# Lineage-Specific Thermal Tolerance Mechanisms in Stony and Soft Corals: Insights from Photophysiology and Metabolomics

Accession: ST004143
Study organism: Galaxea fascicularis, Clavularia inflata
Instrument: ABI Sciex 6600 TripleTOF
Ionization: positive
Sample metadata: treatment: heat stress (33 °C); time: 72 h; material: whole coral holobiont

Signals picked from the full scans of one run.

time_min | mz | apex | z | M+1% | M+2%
1.16 | 553.389 | 1.0e6 | - | - | -
1.16 | 341.211 | 8.8e5 | - | - | -
1.17 | 878.569 | 1.2e7 | 1 | 56 | 17
1.17 | 429.274 | 1.1e7 | 1 | 23 | -
1.17 | 374.363 | 4.8e6 | 1 | 26 | -
1.17 | 410.303 | 3.8e6 | - | - | -
1.17 | 813.578 | 3.5e6 | 1 | 44 | -
1.17 | 208.064 | 3.4e6 | - | - | -
1.17 | 403.284 | 2.7e6 | 1 | 26 | -
1.17 | 222.080 | 2.6e6 | - | - | -
1.17 | 398.327 | 2.5e6 | 1 | 32 | -
1.17 | 448.319 | 1.9e6 | - | - | -
1.17 | 158.081 | 1.9e6 | - | - | -
1.17 | 289.180 | 1.8e6 | - | - | -
1.17 | 311.222 | 1.8e6 | - | - | -
1.17 | 445.249 | 1.6e6 | - | - | -
1.17 | 293.161 | 1.4e6 | - | - | -
1.17 | 213.087 | 1.3e6 | - | - | -
1.17 | 276.269 | 1.1e6 | - | - | -
1.17 | 590.551 | 1.1e6 | - | - | -
1.17 | 316.321 | 1.1e6 | - | - | -
1.17 | 179.093 | 9.2e5 | - | - | -
1.17 | 582.365 | 8.8e5 | - | - | -
1.17 | 318.242 | 8.8e5 | - | - | -
1.18 | 710.557 | 8.7e6 | 1 | 54 | 15
1.18 | 451.329 | 2.4e6 | 1 | 45 | -
1.18 | 451.256 | 1.9e6 | - | - | -
1.18 | 728.568 | 1.4e6 | - | - | -
1.18 | 381.265 | 1.1e6 | - | - | -
1.18 | 535.289 | 8.7e5 | - | - | -
1.20 | 108.056 | 4.7e6 | - | - | -
1.20 | 548.504 | 3.0e6 | 1 | 42 | -
1.20 | 85.040 | 3.0e6 | - | - | -
1.20 | 125.071 | 2.9e6 | - | - | -
1.20 | 467.230 | 9.6e5 | - | - | -
1.20 | 165.139 | 9.6e5 | - | - | -
1.20 | 416.280 | 9.4e5 | - | - | -
1.20 | 612.444 | 9.2e5 | - | - | -
1.20 | 212.093 | 8.3e5 | - | - | -
1.21 | 306.134 | 2.9e6 | - | - | -
1.21 | 96.956 | 2.9e6 | - | - | -
1.21 | 530.494 | 1.9e6 | 1 | 43 | -
1.21 | 395.262 | 9.6e5 | - | - | -
1.21 | 311.237 | 8.9e5 | - | - | -
1.22 | 593.276 | 5.5e6 | 1 | 39 | -
1.22 | 355.150 | 2.0e6 | - | - | -
1.22 | 460.327 | 1.6e6 | - | - | -
1.22 | 274.299 | 1.3e6 | - | - | -
1.22 | 806.607 | 8.6e5 | - | - | -
1.22 | 147.067 | 8.0e5 | - | - | -
1.23 | 598.429 | 9.4e6 | 1 | 37 | 9
1.23 | 346.332 | 7.5e6 | 1 | 28 | -
1.23 | 290.211 | 6.7e6 | 1 | 23 | -
1.23 | 164.093 | 3.7e6 | - | - | -
1.23 | 756.576 | 1.8e6 | 1 | 52 | -
1.23 | 399.140 | 1.4e6 | - | - | -
1.23 | 787.464 | 1.3e6 | - | - | -
1.23 | 750.549 | 1.1e6 | - | - | -
1.24 | 394.259 | 3.2e6 | - | - | -
1.24 | 696.541 | 3.0e6 | 1 | 52 | -
1.24 | 288.290 | 1.4e6 | - | - | -
1.24 | 786.623 | 9.1e5 | - | - | -
1.25 | 576.447 | 1.1e7 | 1 | 40 | 8
1.25 | 166.098 | 2.2e6 | - | - | -
1.25 | 508.327 | 1.9e6 | - | - | -
1.25 | 177.102 | 1.0e6 | - | - | -
1.25 | 990.577 | 9.7e5 | - | - | -
1.25 | 86.071 | 8.4e5 | - | - | -
1.26 | 396.287 | 3.2e6 | - | - | -
1.26 | 534.488 | 1.3e6 | - | - | -
1.26 | 239.149 | 9.7e5 | - | - | -
1.26 | 490.316 | 9.3e5 | - | - | -
1.27 | 401.243 | 2.1e6 | - | - | -
1.27 | 539.289 | 1.8e6 | - | - | -
1.27 | 178.134 | 1.5e6 | - | - | -
1.27 | 390.358 | 1.4e6 | - | - | -
1.27 | 249.185 | 1.2e6 | - | - | -
1.27 | 556.348 | 9.0e5 | - | - | -
1.27 | 98.079 | 7.9e5 | - | - | -
1.27 | 208.169 | 7.8e5 | - | - | -
1.28 | 256.263 | 6.6e6 | 1 | 18 | -
1.28 | 277.180 | 3.2e6 | 1 | 28 | -
1.28 | 88.514 | 3.1e6 | - | - | -
1.28 | 272.258 | 1.9e6 | - | - | -
1.28 | 288.253 | 1.4e6 | - | - | -
1.28 | 563.229 | 1.3e6 | - | - | -
1.28 | 185.092 | 1.1e6 | - | - | -
1.28 | 230.248 | 9.8e5 | - | - | -
1.28 | 192.124 | 8.3e5 | - | - | -
1.29 | 400.415 | 1.1e7 | 1 | 28 | -
1.29 | 758.593 | 4.3e6 | 1 | 38 | -
1.29 | 760.607 | 2.2e6 | 1 | 59 | -
1.29 | 563.435 | 1.6e6 | - | - | -
1.29 | 789.479 | 1.0e6 | - | - | -
1.29 | 397.291 | 9.2e5 | - | - | -
1.29 | 579.188 | 8.3e5 | - | - | -
1.31 | 139.087 | 2.2e6 | - | - | -
1.31 | 523.473 | 1.8e6 | - | - | -
1.31 | 99.081 | 1.3e6 | - | - | -
1.31 | 190.071 | 1.2e6 | - | - | -
